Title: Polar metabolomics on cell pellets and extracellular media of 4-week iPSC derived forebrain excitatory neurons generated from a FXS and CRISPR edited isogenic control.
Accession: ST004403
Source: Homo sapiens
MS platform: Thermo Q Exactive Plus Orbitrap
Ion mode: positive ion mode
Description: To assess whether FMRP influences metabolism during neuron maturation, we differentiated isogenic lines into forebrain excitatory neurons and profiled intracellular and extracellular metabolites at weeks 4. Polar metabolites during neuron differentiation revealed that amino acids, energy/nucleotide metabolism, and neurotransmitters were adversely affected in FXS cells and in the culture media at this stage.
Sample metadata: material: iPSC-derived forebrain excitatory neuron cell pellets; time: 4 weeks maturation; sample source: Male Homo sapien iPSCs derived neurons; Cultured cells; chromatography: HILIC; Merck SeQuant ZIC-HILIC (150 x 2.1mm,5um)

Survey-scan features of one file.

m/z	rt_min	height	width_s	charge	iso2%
218.104	3.21	7.0e4	100	-	-
167.118	3.21	6.3e4	76	-	-
74.072	3.21	5.7e4	67	-	-
167.154	3.21	5.3e4	20	-	-
183.088	3.21	4.7e4	14	-	-
340.394	3.21	4.6e4	7	-	-
149.082	3.24	3.6e5	119	-	-
148.087	3.24	2.5e5	162	-	-
102.067	3.24	2.3e5	129	-	-
112.076	3.24	1.6e5	107	-	-
153.102	3.24	1.5e5	108	-	-
188.093	3.24	1.2e5	112	-	-
340.259	3.24	1.1e5	30	-	-
196.119	3.24	8.8e4	23	-	-
127.050	3.24	8.6e4	67	-	-
398.232	3.24	7.9e4	85	-	-
235.119	3.24	6.6e4	21	-	-
229.119	3.24	6.4e4	59	-	-
228.146	3.24	6.4e4	56	-	-
170.081	3.24	6.0e4	7	-	-
309.227	3.24	5.5e4	17	-	-
158.093	3.24	5.3e4	7	-	-
135.117	3.24	5.2e4	27	-	-
156.150	3.24	3.9e4	9	-	-
136.087	3.26	6.3e5	132	1	-
163.098	3.26	3.2e5	153	-	-
153.077	3.26	1.6e5	133	-	-
168.113	3.26	1.5e5	120	-	-
142.098	3.26	1.0e5	118	-	-
124.112	3.26	8.7e4	110	-	-
113.083	3.26	7.6e4	90	-	-
153.091	3.26	5.9e4	11	-	-
168.096	3.26	5.5e4	17	-	-
436.342	3.26	5.0e4	30	-	-
261.121	3.26	5.0e4	13	-	-
164.071	3.26	3.7e4	17	-	-
104.037	3.26	3.7e4	20	-	-
98.097	3.29	3.6e5	148	-	-
200.184	3.29	1.5e5	149	-	-
97.040	3.29	1.5e5	64	-	-
222.149	3.29	1.3e5	26	-	-
79.042	3.29	1.1e5	135	-	-
246.134	3.29	1.1e5	30	-	-
166.065	3.29	7.2e4	20	-	-
150.092	3.29	6.6e4	10	-	-
166.975	3.29	6.2e4	72	-	-
119.061	3.29	5.2e4	10	-	-
455.185	3.31	5.0e4	11	-	-
95.061	3.33	6.3e5	96	-	-
125.082	3.33	4.8e5	276	-	-
85.029	3.33	4.4e5	9	-	-
170.093	3.33	2.1e5	36	-	-
96.045	3.33	1.7e5	113	-	-
356.156	3.33	1.5e5	44	-	-
168.077	3.33	1.3e5	95	-	-
153.066	3.33	1.2e5	39	-	-
246.046	3.33	7.5e4	24	-	-
134.118	3.33	6.4e4	17	-	-
544.232	3.33	4.8e4	11	-	-
113.046	3.33	4.6e4	21	-	-
101.071	3.36	6.8e5	107	-	-
126.066	3.36	5.9e5	120	-	-
187.097	3.36	4.1e5	29	1	-
247.168	3.36	4.0e5	30	-	-
246.153	3.36	2.5e5	29	-	-
184.097	3.36	2.4e5	33	-	-
138.103	3.36	2.4e5	105	-	-
99.075	3.36	1.1e5	106	-	-
120.056	3.36	9.4e4	131	-	-
139.062	3.36	8.8e4	46	-	-
185.129	3.36	7.7e4	57	-	-
204.124	3.36	7.4e4	56	-	-
286.238	3.36	6.6e4	49	-	-
453.344	3.36	5.8e4	40	-	-
81.070	3.36	5.6e4	17	-	-
324.217	3.36	4.9e4	13	-	-
200.128	3.36	4.6e4	26	-	-
131.082	3.38	1.1e5	102	-	-
178.098	3.38	1.1e5	139	-	-
263.096	3.38	7.4e4	19	-	-
186.149	3.38	3.7e4	9	-	-
117.066	3.40	1.1e5	112	-	-
250.093	3.40	9.1e4	13	-	-
197.103	3.40	8.2e4	52	-	-
115.051	3.40	7.8e4	119	-	-
269.211	3.40	7.2e4	19	-	-
100.087	3.40	6.5e4	74	-	-
78.956	3.40	4.9e4	20	-	-
114.069	3.40	4.3e4	21	-	-
173.092	3.40	4.3e4	17	-	-
154.098	3.43	3.3e5	234	-	-
139.098	3.43	1.6e5	119	-	-
193.109	3.43	1.6e5	115	-	-
249.177	3.43	1.3e5	27	-	-
191.093	3.43	1.1e5	64	-	-
142.061	3.43	1.1e5	73	-	-
245.136	3.43	8.1e4	20	-	-
137.107	3.43	7.4e4	52	-	-
140.126	3.43	6.9e4	43	-	-
206.067	3.43	5.8e4	16	-	-
166.123	3.43	5.3e4	16	-	-
85.029	3.45	5.1e5	13	-	-
126.055	3.45	2.2e5	252	-	-
135.067	3.45	1.7e5	105	-	-
91.030	3.45	1.5e5	189	-	-
189.114	3.45	1.0e5	100	-	-
140.071	3.45	7.7e4	63	-	-
296.052	3.45	7.2e4	60	-	-
181.097	3.45	7.0e4	126	-	-
172.112	3.45	5.4e4	19	-	-
96.064	3.45	4.8e4	14	-	-
186.222	3.45	4.6e4	7	-	-
239.128	3.45	4.6e4	6	-	-
262.165	3.45	4.3e4	16	-	-
246.157	3.48	6.1e5	29	-	-
148.097	3.48	4.0e5	29	-	-
169.097	3.48	2.3e5	21	-	-
246.145	3.48	1.2e5	21	-	-
184.108	3.48	9.0e4	59	-	-
194.092	3.48	5.5e4	52	-	-
223.169	3.48	5.2e4	19	-	-
201.160	3.48	4.5e4	40	-	-
417.377	3.48	4.4e4	11	-	-
246.181	3.50	5.4e5	26	-	-
246.187	3.50	2.4e5	27	-	-
164.082	3.50	1.8e5	79	-	-
112.095	3.50	1.2e5	131	-	-
121.076	3.50	1.1e5	103	-	-
245.101	3.50	6.2e4	64	-	-
191.180	3.50	6.0e4	113	-	-
680.479	3.50	5.2e4	11	-	-
136.112	3.50	5.1e4	9	-	-
560.470	3.50	4.1e4	11	-	-
160.087	3.50	4.1e4	9	-	-
93.045	3.50	3.5e4	7	-	-
139.050	3.52	2.2e5	26	-	-
246.195	3.52	1.6e5	21	-	-
75.056	3.52	1.5e5	135	-	-
111.075	3.52	6.5e4	103	-	-
269.099	3.52	4.5e4	9	-	-
369.429	3.52	4.3e4	16	-	-
246.159	3.55	4.7e5	29	-	-
139.087	3.55	2.1e5	143	-	-
101.035	3.55	1.4e5	141	-	-
141.102	3.55	1.3e5	112	-	-
246.210	3.55	9.5e4	16	-	-
123.081	3.55	7.0e4	11	-	-
200.237	3.55	7.0e4	89	-	-
135.092	3.55	5.9e4	44	-	-
263.139	3.55	5.7e4	43	-	-
103.132	3.55	4.4e4	10	-	-
116.071	3.57	6.2e5	57	-	-
120.102	3.57	4.3e5	123	-	-
121.040	3.57	2.5e5	21	-	-
164.093	3.57	1.9e5	117	-	-
99.067	3.57	1.4e5	115	-	-
294.254	3.57	1.3e5	23	-	-
169.134	3.57	9.1e4	103	-	-
143.118	3.57	7.9e4	123	-	-
168.946	3.57	7.0e4	50	-	-
110.097	3.57	6.4e4	26	-	-
286.311	3.57	5.3e4	19	-	-
256.059	3.57	5.2e4	36	-	-
211.108	3.57	5.0e4	17	-	-
244.155	3.59	6.0e5	31	1	-
246.293	3.59	7.1e4	14	-	-
141.085	3.59	7.0e4	93	-	-
158.093	3.59	5.8e4	40	-	-
228.124	3.59	5.5e4	24	-	-
214.099	3.59	5.0e4	34	-	-
130.061	3.59	4.8e4	26	-	-
124.051	3.59	4.6e4	17	-	-
234.134	3.59	4.5e4	16	-	-
97.992	3.59	4.4e4	13	-	-
85.077	3.62	4.7e5	120	-	-
153.074	3.62	1.2e5	14	-	-
103.087	3.62	1.1e5	70	-	-
116.082	3.62	9.2e4	102	-	-
252.109	3.62	8.3e4	24	-	-
198.128	3.62	7.2e4	82	-	-
290.268	3.62	4.2e4	16	-	-
164.070	3.62	3.8e4	29	-	-
124.090	3.62	3.8e4	9	-	-
134.081	3.64	2.3e5	17	-	-
550.628	3.64	7.8e4	62	-	-
378.138	3.64	7.8e4	37	-	-
209.103	3.64	7.6e4	49	-	-
112.040	3.64	6.2e4	47	-	-
252.025	3.64	5.8e4	23	-	-
194.104	3.64	5.0e4	59	-	-
236.164	3.64	4.9e4	17	-	-
150.103	3.67	2.3e5	130	-	-
137.071	3.67	1.4e5	141	-	-
214.108	3.67	1.3e5	42	-	-
182.093	3.67	1.2e5	123	-	-
135.117	3.67	5.8e4	62	-	-
259.190	3.67	4.5e4	33	-	-
532.439	3.67	3.8e4	11	-	-
271.075	3.69	6.2e5	23	-	-
102.128	3.69	5.0e5	69	-	-
144.928	3.69	3.2e5	72	-	-
99.092	3.69	2.1e5	132	-	-
145.097	3.69	1.7e5	145	-	-
164.082	3.69	1.5e5	34	-	-
123.092	3.69	1.3e5	109	-	-
125.091	3.69	1.1e5	95	-	-
76.076	3.69	9.9e4	44	-	-
208.133	3.69	9.3e4	97	-	-
167.154	3.69	5.9e4	27	-	-
211.180	3.69	5.5e4	16	-	-
206.067	3.69	5.2e4	17	-	-
175.098	3.71	2.5e5	148	-	-
134.060	3.71	2.1e5	14	-	-
159.100	3.71	5.7e4	20	-	-
117.074	3.71	4.2e4	10	-	-
113.071	3.74	6.0e5	87	-	-
217.119	3.74	9.7e4	36	-	-
232.129	3.74	9.0e4	19	-	-
133.101	3.74	4.2e4	16	-	-
226.119	3.76	5.4e5	33	1	-
229.155	3.76	1.8e5	40	-	-
272.078	3.76	1.1e5	23	-	-
162.103	3.76	1.0e5	85	-	-
183.088	3.76	7.4e4	39	-	-
153.114	3.76	6.2e4	52	-	-
170.129	3.76	6.1e4	11	-	-
215.077	3.76	5.5e4	17	-	-
116.127	3.76	5.5e4	40	-	-
156.042	3.76	5.4e4	21	-	-
85.029	3.79	4.9e5	32	-	-
232.164	3.79	3.8e5	27	-	-
181.108	3.79	1.3e5	110	-	-
84.064	3.79	8.3e4	56	-	-
232.177	3.79	8.2e4	27	-	-
234.918	3.79	6.9e4	50	-	-
232.041	3.79	6.5e4	29	-	-
709.514	3.79	6.1e4	17	-	-
154.061	3.79	5.8e4	99	-	-
78.956	3.79	5.5e4	29	-	-
560.471	3.79	4.8e4	17	-	-
130.050	3.79	4.6e4	20	-	-
244.264	3.81	1.4e5	26	-	-
177.077	3.81	7.7e4	96	-	-
127.062	3.81	7.3e4	121	-	-
196.108	3.81	5.9e4	80	-	-
258.243	3.81	5.7e4	11	-	-
239.128	3.81	5.5e4	26	-	-
194.129	3.81	4.4e4	13	-	-
332.279	3.81	3.8e4	20	-	-
154.990	3.83	2.3e5	7	-	-
232.139	3.83	2.1e5	27	-	-
232.132	3.83	1.3e5	27	-	-
232.174	3.83	1.1e5	23	-	-
156.991	3.83	1.0e5	99	-	-
122.060	3.83	9.1e4	20	-	-
186.222	3.83	6.8e4	27	-	-
160.901	3.83	5.7e4	14	-	-
180.088	3.83	5.2e4	13	-	-
369.428	3.83	5.0e4	20	-	-
212.165	3.83	4.0e4	11	-	-
150.113	3.86	3.9e5	11	-	-
232.270	3.86	5.8e4	23	-	-
232.142	3.88	4.4e5	29	-	-
232.145	3.88	3.1e5	33	-	-
173.081	3.88	2.0e5	24	-	-
232.170	3.88	1.8e5	26	-	-
232.135	3.88	1.0e5	27	-	-
144.102	3.91	4.4e5	86	-	-
100.040	3.91	9.0e4	134	-	-
183.113	3.91	5.0e4	16	-	-
208.170	3.91	4.8e4	72	-	-
123.081	3.91	4.6e4	37	-	-
312.130	3.91	4.4e4	16	-	-
150.128	3.91	4.0e4	16	-	-
97.992	3.91	3.8e4	9	-	-
113.071	3.93	4.3e5	60	-	-
204.049	3.93	9.6e4	22	-	-
313.176	3.93	8.0e4	111	-	-
192.088	3.93	4.5e4	20	-	-
135.092	3.93	3.9e4	26	-	-
143.154	3.95	3.2e5	33	-	-
233.152	3.95	2.8e5	24	-	-
151.062	3.95	7.6e4	36	-	-
302.196	3.95	7.1e4	44	-	-
182.118	3.95	6.4e4	72	-	-
532.439	3.95	5.2e4	6	-	-
254.175	3.95	4.9e4	10	-	-
209.154	3.95	4.8e4	62	-	-
213.094	3.95	4.0e4	16	-	-
145.134	3.98	9.6e4	132	-	-
266.080	3.98	8.9e4	54	-	-
151.116	3.98	5.9e4	16	-	-
269.211	3.98	5.0e4	39	-	-
223.169	3.98	4.6e4	43	-	-
105.045	4.00	1.4e5	13	-	-
212.033	4.00	9.8e4	63	-	-
309.227	4.00	6.7e4	55	-	-
453.343	4.00	5.6e4	62	-	-
164.119	4.00	4.8e4	9	-	-
246.134	4.00	4.7e4	17	-	-
215.158	4.00	4.5e4	20	-	-
142.159	4.00	3.9e4	26	-	-
145.105	4.00	3.7e4	12	-	-
116.107	4.02	2.5e5	113	-	-
98.080	4.02	1.4e5	113	-	-
169.109	4.02	7.5e4	95	-	-
189.123	4.02	6.6e4	37	-	-
400.887	4.02	6.2e4	17	-	-
100.087	4.02	5.5e4	30	-	-
113.046	4.02	5.1e4	10	-	-
171.077	4.02	4.7e4	19	-	-
261.110	4.02	4.5e4	22	-	-
197.129	4.02	4.4e4	22	-	-
268.177	4.02	3.7e4	11	-	-
125.071	4.05	4.4e5	48	-	-
232.180	4.05	1.2e5	13	-	-
205.109	4.05	1.0e5	107	-	-
257.150	4.05	9.6e4	24	-	-
133.076	4.05	6.5e4	60	-	-
167.118	4.05	5.2e4	12	-	-
126.128	4.05	5.1e4	48	-	-
133.080	4.05	4.9e4	39	-	-
270.109	4.05	4.7e4	14	-	-
160.901	4.05	4.5e4	22	-	-
163.087	4.05	4.4e4	10	-	-
124.051	4.05	4.4e4	26	-	-
209.190	4.05	4.2e4	9	-	-
209.060	4.05	4.0e4	12	-	-
210.113	4.05	3.9e4	7	-	-
150.113	4.07	6.6e5	17	-	-
99.056	4.07	4.8e5	9	-	-
194.104	4.07	5.0e4	9	-	-
200.128	4.07	4.2e4	39	-	-
219.124	4.07	3.8e4	17	-	-
231.134	4.07	3.7e4	27	-	-
101.071	4.10	4.6e5	19	-	-
230.139	4.10	7.6e4	37	-	-
110.097	4.10	5.9e4	30	-	-
167.107	4.10	5.6e4	33	-	-
192.088	4.10	5.1e4	10	-	-
531.408	4.10	3.9e4	12	-	-
188.107	4.10	3.3e4	12	-	-
180.138	4.12	1.0e5	99	-	-
166.065	4.12	5.4e4	22	-	-
269.100	4.14	8.5e4	24	-	-
94.046	4.14	5.4e4	14	-	-
229.119	4.14	4.9e4	19	-	-
209.165	4.14	3.8e4	13	-	-
89.108	4.14	3.7e4	16	-	-
195.113	4.17	5.0e4	9	-	-
81.070	4.17	4.9e4	29	-	-
239.128	4.17	4.5e4	23	-	-
196.108	4.19	4.8e4	20	-	-
479.192	4.19	4.0e4	9	-	-
212.128	4.19	3.9e4	13	-	-
99.056	4.24	4.5e5	79	-	-
186.222	4.24	4.6e4	16	-	-
201.160	4.24	3.9e4	7	-	-
150.128	4.24	3.9e4	12	-	-
209.190	4.24	3.1e4	10	-	-
74.061	4.27	6.5e5	65	-	-
180.102	4.27	2.1e5	25	-	-
260.149	4.27	7.1e4	43	-	-
112.040	4.27	5.8e4	30	-	-
286.238	4.27	4.7e4	10	-	-
192.138	4.27	4.5e4	25	-	-
104.037	4.27	4.5e4	38	-	-
220.109	4.29	1.9e5	25	-	-
162.998	4.29	8.0e4	13	-	-
134.027	4.29	7.5e4	16	-	-
163.112	4.29	6.0e4	56	-	-
220.102	4.31	6.9e4	20	-	-
156.150	4.31	6.7e4	55	-	-
222.085	4.31	5.1e4	16	-	-
283.114	4.31	4.7e4	19	-	-
220.133	4.34	1.5e5	25	-	-
221.116	4.34	1.4e5	19	-	-
475.170	4.34	6.4e4	30	-	-
290.153	4.34	5.7e4	16	-	-
446.033	4.34	5.7e4	23	-	-
197.104	4.34	4.9e4	17	-	-
215.158	4.34	4.0e4	16	-	-
132.066	4.36	1.7e5	27	-	-
258.074	4.36	1.6e5	32	-	-
405.199	4.36	8.2e4	119	-	-
461.210	4.36	5.0e4	7	-	-
505.175	4.36	4.3e4	13	-	-
261.110	4.36	4.0e4	7	-	-
176.082	4.36	4.0e4	10	-	-
116.035	4.36	3.7e4	16	-	-
184.097	4.39	4.6e5	23	1	-
88.113	4.39	4.0e5	79	-	-
264.082	4.39	3.9e5	27	1	-
149.092	4.39	1.3e5	14	-	-
324.092	4.39	1.3e5	23	-	-
246.114	4.39	9.0e4	26	-	-
304.074	4.39	7.7e4	29	-	-
286.064	4.39	7.2e4	25	-	-
483.193	4.39	6.5e4	17	-	-
184.133	4.39	6.0e4	29	-	-
